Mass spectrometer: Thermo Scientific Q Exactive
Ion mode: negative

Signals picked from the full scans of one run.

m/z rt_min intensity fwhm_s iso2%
131.139 3.40 3.1e4 20 -
256.236 3.41 2.8e5 110 -
181.135 3.41 7.0e4 110 -
241.217 3.41 5.4e4 81 -
402.359 3.41 4.2e4 66 -
245.043 3.43 3.0e5 36 -
187.107 3.43 3.6e4 122 -
154.940 3.44 2.9e4 63 -
78.919 3.45 3.8e4 54 -
322.069 3.45 3.6e4 21 -
163.024 3.46 3.0e4 24 -
106.041 3.47 1.3e5 24 -
243.010 3.47 7.9e4 179 -
154.947 3.47 6.4e4 39 -
185.155 3.47 6.2e4 92 -
157.006 3.47 3.4e4 72 -
362.106 3.47 3.4e4 32 -
83.050 3.47 3.1e4 3 -
295.040 3.47 3.0e4 19 -
241.156 3.48 3.1e4 70 -
129.092 3.50 1.3e5 87 -
144.111 3.50 3.2e4 23 -
124.052 3.52 1.7e5 11 -
141.070 3.52 1.5e5 14 -
230.047 3.52 8.3e4 29 -
120.987 3.54 3.8e4 18 -
79.957 3.55 2.4e5 7 -
255.197 3.55 3.0e4 72 -
142.925 3.57 3.7e4 29 -
277.084 3.58 3.2e4 29 -
146.046 3.60 3.7e4 24 -
79.957 3.62 2.4e5 4 -
164.058 3.62 9.9e4 16 -
140.963 3.63 1.8e5 10 -
123.963 3.63 1.4e5 10 -
181.966 3.63 7.6e4 37 -
114.936 3.65 1.5e5 13 -
143.991 3.65 3.6e4 35 -
182.922 3.65 3.1e4 13 -
142.998 3.68 5.6e4 4 -
181.009 3.71 3.5e4 38 -
165.034 3.73 9.0e4 28 -
105.955 3.73 3.2e4 25 -
130.135 3.74 2.4e5 7 -
121.072 3.74 3.7e4 17 -
246.003 3.74 3.2e4 19 -
83.049 3.76 5.8e4 18 -
182.921 3.77 3.0e4 6 -
130.039 3.78 1.7e5 3 -
123.963 3.79 3.1e5 3 -
140.963 3.79 1.7e5 4 -
310.997 3.79 5.7e4 32 -
83.001 3.81 5.8e4 9 -
187.003 3.81 3.6e4 17 -
140.964 3.82 1.7e5 6 -
130.135 3.82 1.3e5 6 -
418.001 3.83 1.1e5 22 -
150.023 3.84 1.6e5 11 -
102.056 3.85 5.4e4 78 -
114.936 3.86 1.5e5 3 -
499.051 3.86 7.8e4 6 -
419.957 3.86 5.0e4 10 -
286.978 3.86 3.8e4 20 -
182.921 3.86 3.6e4 22 -
72.009 3.86 3.2e4 56 -
120.018 3.86 3.2e4 10 -
103.004 3.87 1.7e5 53 -
521.033 3.87 7.5e4 10 -
341.979 3.87 4.3e4 10 -
111.947 3.87 3.9e4 12 -
401.946 3.87 3.6e4 10 -
646.048 3.87 3.5e4 9 -
80.965 3.87 3.4e4 13 -
166.994 3.87 3.1e4 72 -
125.958 3.87 2.9e4 14 -
119.050 3.88 7.4e4 34 -
81.953 3.89 1.0e5 12 -
122.025 3.89 8.1e4 64 -
164.035 3.90 2.6e5 42 -
176.093 3.90 2.5e5 25 -
114.936 3.90 1.7e5 4 -
124.991 3.90 1.6e5 16 -
125.004 3.90 1.6e5 16 -
106.981 3.90 1.4e5 14 -
163.040 3.90 8.0e4 48 -
251.018 3.90 6.6e4 8 -
543.015 3.90 5.4e4 13 -
187.072 3.90 3.7e4 13 -
130.040 3.91 1.2e5 13 -
353.007 3.91 4.1e4 39 -
83.001 3.92 5.6e4 11 -
208.025 3.92 4.6e4 36 -
119.934 3.92 4.0e4 11 -
120.035 3.94 6.6e4 142 -
137.987 3.94 5.0e4 17 -
183.005 3.95 3.0e5 44 -
211.000 3.95 1.4e5 41 -
273.000 3.95 8.1e4 27 -
327.063 3.95 5.1e4 28 -
564.997 3.95 4.1e4 16 -
120.018 3.95 3.4e4 13 -
180.144 3.95 3.4e4 27 -
141.070 3.98 2.0e5 5 -
116.112 3.98 3.4e4 6 -
140.963 4.00 2.2e5 4 -
83.001 4.03 4.8e4 7 -
120.987 4.03 3.5e4 10 -
179.989 4.03 2.9e4 25 -
83.050 4.04 3.5e4 6 -
151.061 4.05 3.5e4 71 -
83.049 4.07 4.9e4 10 -
121.072 4.07 3.6e4 11 -
148.906 4.08 8.8e4 35 -
116.031 4.10 6.3e4 3 -
140.963 4.11 1.6e5 5 -
91.030 4.11 3.3e4 46 -
114.936 4.12 1.6e5 5 -
123.963 4.14 2.6e5 7 -
116.112 4.14 5.8e4 4 -
83.050 4.14 3.3e4 4 -
83.001 4.15 4.9e4 16 -
123.963 4.16 1.9e5 3 -
182.922 4.16 7.6e4 15 -
141.070 4.17 2.4e5 6 -
124.052 4.17 2.3e5 2 -
168.013 4.17 5.0e4 34 -
140.963 4.18 1.5e5 2 -
148.906 4.21 1.1e5 10 -
140.963 4.22 2.5e5 5 -
123.963 4.22 2.0e5 5 -
262.070 4.22 8.0e4 34 -
161.936 4.22 4.0e4 18 -
159.939 4.23 1.1e5 62 -
210.016 4.24 7.2e4 22 -
120.987 4.24 4.0e4 19 -
182.922 4.25 1.1e5 15 -
105.961 4.28 5.7e4 167 -
141.071 4.30 2.5e5 10 -
222.016 4.30 2.2e5 36 -
253.031 4.30 1.3e5 30 -
103.025 4.30 6.0e4 52 -
226.013 4.30 5.0e4 28 -
166.014 4.32 2.2e5 42 -
120.980 4.32 5.4e4 10 -
193.025 4.33 3.3e4 40 -
165.038 4.35 1.9e5 66 -
148.906 4.35 1.7e5 7 -
164.042 4.35 8.3e4 63 -
224.031 4.35 3.5e4 17 -
123.988 4.35 3.5e4 40 -
83.050 4.36 3.9e4 10 -
108.022 4.36 3.7e4 60 -
135.030 4.36 3.2e4 11 -
359.208 4.36 2.9e4 10 -
109.041 4.37 1.2e5 178 -
148.041 4.37 5.7e4 44 -
119.934 4.37 4.5e4 11 -
119.947 4.37 3.6e4 29 -
225.113 4.37 3.6e4 32 -
165.067 4.37 3.4e4 26 -
345.156 4.37 3.3e4 16 -
315.181 4.37 3.3e4 41 -
123.963 4.38 2.7e5 3 -
116.031 4.38 2.1e5 4 -
120.979 4.38 8.9e4 5 -
136.017 4.38 7.4e4 162 -
130.135 4.38 3.5e4 12 -
294.179 4.38 3.0e4 11 -
351.166 4.38 3.0e4 40 -
141.071 4.39 2.7e5 6 -
83.049 4.39 6.5e4 17 -
271.119 4.39 5.1e4 14 -
345.192 4.39 4.7e4 10 -
368.156 4.39 4.4e4 16 -
120.018 4.39 4.4e4 17 -
140.987 4.39 4.1e4 19 -
118.078 4.39 3.9e4 6 -
346.260 4.39 3.1e4 14 -
111.045 4.40 8.0e4 21 -
108.046 4.40 6.4e4 20 -
133.992 4.40 5.0e4 15 -
87.020 4.40 5.0e4 12 -
163.015 4.40 3.7e4 49 -
127.007 4.40 3.5e4 17 -
331.140 4.40 3.4e4 12 -
215.092 4.41 2.3e5 83 -
185.082 4.41 2.1e5 146 -
99.045 4.41 1.6e5 12 -
123.057 4.41 1.4e5 114 -
281.108 4.41 1.1e5 14 -
305.161 4.41 1.1e5 9 -
187.003 4.41 9.7e4 10 -
184.098 4.41 8.9e4 11 -
146.025 4.41 7.2e4 96 -
105.955 4.41 6.6e4 11 -
421.244 4.41 5.1e4 8 -
349.187 4.41 5.0e4 17 -
426.198 4.41 5.0e4 21 -
191.108 4.41 4.5e4 9 -
139.051 4.41 4.3e4 17 -
173.009 4.41 4.3e4 17 -
199.009 4.41 4.3e4 9 -
405.213 4.41 4.2e4 13 -
230.103 4.41 3.7e4 14 -
197.082 4.41 3.6e4 48 -
327.181 4.41 3.6e4 11 -
387.203 4.41 3.5e4 11 -
235.119 4.41 3.5e4 24 -
109.030 4.41 3.5e4 28 -
127.948 4.41 3.4e4 3 -
301.129 4.41 3.4e4 8 -
153.982 4.41 3.2e4 24 -
120.976 4.41 3.2e4 21 -
250.057 4.41 3.1e4 8 -
285.134 4.41 3.1e4 8 -
114.056 4.42 3.1e5 21 -
155.071 4.42 3.0e5 12 -
138.020 4.42 2.7e5 177 -
190.036 4.42 2.5e5 11 -
135.971 4.42 2.0e5 39 -
159.887 4.42 1.5e5 14 -
317.161 4.42 1.4e5 9 -
217.108 4.42 1.3e5 11 -
203.093 4.42 1.2e5 28 -
129.019 4.42 1.2e5 17 -
459.327 4.42 1.2e5 11 -
161.082 4.42 1.1e5 24 -
215.051 4.42 1.1e5 12 -
233.103 4.42 1.1e5 35 -
363.203 4.42 9.6e4 9 -
150.921 4.42 8.2e4 7 -
275.150 4.42 8.1e4 11 -
347.171 4.42 7.9e4 11 -
301.166 4.42 7.1e4 11 -
375.203 4.42 7.1e4 9 -
164.984 4.42 6.7e4 83 -
331.176 4.42 6.7e4 14 -
361.187 4.42 6.6e4 10 -
379.198 4.42 6.5e4 8 -
335.171 4.42 6.2e4 19 -
95.050 4.42 6.2e4 12 -
303.145 4.42 6.0e4 15 -
321.156 4.42 5.6e4 9 -
261.134 4.42 5.4e4 14 -
352.213 4.42 5.0e4 8 -
307.140 4.42 4.9e4 17 -
153.092 4.42 4.7e4 22 -
245.139 4.42 4.7e4 15 -
373.187 4.42 4.4e4 14 -
359.171 4.42 4.3e4 7 -
319.140 4.42 4.3e4 14 -
125.036 4.42 4.3e4 22 -
201.049 4.42 4.2e4 12 -
329.161 4.42 4.2e4 12 -
212.060 4.42 4.1e4 12 -
127.015 4.42 3.9e4 39 -
287.150 4.42 3.9e4 17 -
156.067 4.42 3.9e4 81 -
289.166 4.42 3.8e4 9 -
389.218 4.42 3.8e4 11 -
433.244 4.42 3.8e4 9 -
212.031 4.42 3.7e4 15 -
219.124 4.42 3.7e4 19 -
195.103 4.42 3.6e4 13 -
153.031 4.42 3.6e4 63 -
403.234 4.42 3.6e4 12 -
163.988 4.42 3.6e4 19 -
449.239 4.42 3.6e4 7 -
200.093 4.42 3.5e4 5 -
125.014 4.42 3.5e4 13 -
437.239 4.42 3.4e4 8 -
303.181 4.42 3.4e4 10 -
321.192 4.42 3.3e4 7 -
333.192 4.42 3.2e4 7 -
163.076 4.42 3.2e4 139 -
154.051 4.42 3.0e4 49 -
172.106 4.42 3.0e4 29 -
234.150 4.42 2.9e4 10 -
138.988 4.43 3.1e5 41 -
113.061 4.43 2.7e5 12 -
97.066 4.43 2.1e5 15 -
102.020 4.43 1.8e5 10 -
277.129 4.43 1.8e5 36 -
265.075 4.43 1.4e5 15 -
273.134 4.43 1.1e5 16 -
180.030 4.43 1.1e5 39 -
333.156 4.43 1.1e5 10 -
243.124 4.43 1.1e5 38 -
291.145 4.43 1.1e5 15 -
191.020 4.43 1.0e5 30 -
165.030 4.43 1.0e5 11 -
289.129 4.43 9.4e4 15 -
241.108 4.43 8.3e4 11 -
137.991 4.43 8.3e4 19 -
83.001 4.43 7.4e4 11 -
357.192 4.43 6.8e4 9 -
275.114 4.43 6.4e4 20 -
180.033 4.43 6.0e4 12 -
391.197 4.43 5.8e4 11 -
195.077 4.43 5.5e4 21 -
85.004 4.43 4.9e4 30 -
229.108 4.43 4.8e4 17 -
118.030 4.43 4.4e4 52 -
196.025 4.43 4.0e4 22 -
83.050 4.43 4.0e4 4 -
151.076 4.43 3.3e4 16 -
176.083 4.43 3.3e4 22 -
482.224 4.43 3.3e4 6 -
141.030 4.43 3.2e4 24 -
263.150 4.43 3.2e4 5 -
118.005 4.43 3.1e4 78 -
231.124 4.43 3.1e4 58 -
519.347 4.43 3.0e4 13 -
110.976 4.43 3.0e4 8 -
417.213 4.43 3.0e4 8 -
227.093 4.43 2.9e4 8 -
178.089 4.43 2.9e4 5 -
124.984 4.44 2.4e5 17 -
177.077 4.44 2.0e5 16 -
114.936 4.44 1.9e5 23 -
231.087 4.44 1.5e5 29 -
95.025 4.44 8.8e4 141 -
299.150 4.44 7.3e4 10 -
198.954 4.44 6.5e4 24 -
139.077 4.44 5.8e4 11 -
111.009 4.44 5.3e4 15 -
319.176 4.44 4.1e4 10 -
257.103 4.44 4.0e4 15 -
120.987 4.44 4.0e4 26 -
153.056 4.44 3.9e4 38 -
283.155 4.44 3.8e4 9 -
213.113 4.44 3.4e4 47 -
205.004 4.44 3.3e4 6 -
163.024 4.45 7.5e4 9 -
97.030 4.45 6.2e4 74 -
137.061 4.45 6.1e4 12 -
419.229 4.45 4.5e4 15 -
83.050 4.45 4.0e4 6 -
183.037 4.45 3.6e4 13 -
140.036 4.45 3.5e4 8 -
120.020 4.45 3.3e4 7 -
176.984 4.45 3.3e4 17 -
225.052 4.45 3.2e4 45 -
280.078 4.45 3.1e4 22 -
121.972 4.46 1.8e5 22 -
127.040 4.46 1.5e5 91 -
81.953 4.46 8.0e4 11 -
120.980 4.46 7.9e4 7 -
161.885 4.46 6.6e4 12 -
161.884 4.46 4.5e4 15 -
281.098 4.46 4.3e4 11 -
393.213 4.46 4.0e4 11 -
185.093 4.46 3.6e4 10 -
224.166 4.46 3.5e4 11 -
139.040 4.46 3.0e4 70 -
130.135 4.46 2.9e4 14 -
139.015 4.47 5.7e4 26 -
222.096 4.47 5.2e4 15 -
98.949 4.47 4.3e4 68 -
236.096 4.47 4.1e4 14 -
260.122 4.47 4.0e4 24 -
168.030 4.47 3.9e4 29 -
121.072 4.47 3.8e4 20 -
142.999 4.47 3.8e4 17 -
380.156 4.47 3.0e4 18 -
148.906 4.48 1.8e5 9 -
111.947 4.48 3.1e4 30 -
116.112 4.49 2.2e5 10 -
236.005 4.49 4.0e4 29 -
438.198 4.49 3.6e4 17 -
105.046 4.49 3.2e4 40 -
170.082 4.49 2.9e4 81 -
141.070 4.51 3.0e5 7 -
164.000 4.53 4.4e4 47 -
148.906 4.54 1.7e5 4 -
182.922 4.54 1.5e5 9 -
204.970 4.54 3.0e4 18 -
140.964 4.56 2.7e5 7 -
123.964 4.56 1.9e5 8 -
116.032 4.56 1.5e5 6 -
101.981 4.56 3.9e4 35 -
215.838 4.56 3.3e4 18 -
114.936 4.58 1.6e5 2 -
83.001 4.58 3.9e4 9 -
203.930 4.58 3.6e4 36 -
120.988 4.58 3.4e4 9 -
141.071 4.59 3.1e5 10 -
246.003 4.60 3.5e4 51 -
118.005 4.60 3.1e4 34 -
148.906 4.61 1.4e5 5 -
288.014 4.61 7.3e4 44 -
311.975 4.61 4.6e4 46 -
328.006 4.61 3.0e4 20 -
168.013 4.62 3.3e4 36 -
418.001 4.62 3.1e4 17 -
182.921 4.64 1.7e5 7 -
310.997 4.64 3.6e4 18 -
83.050 4.64 2.9e4 7 -
105.955 4.65 3.9e4 4 -
353.007 4.65 3.4e4 18 -
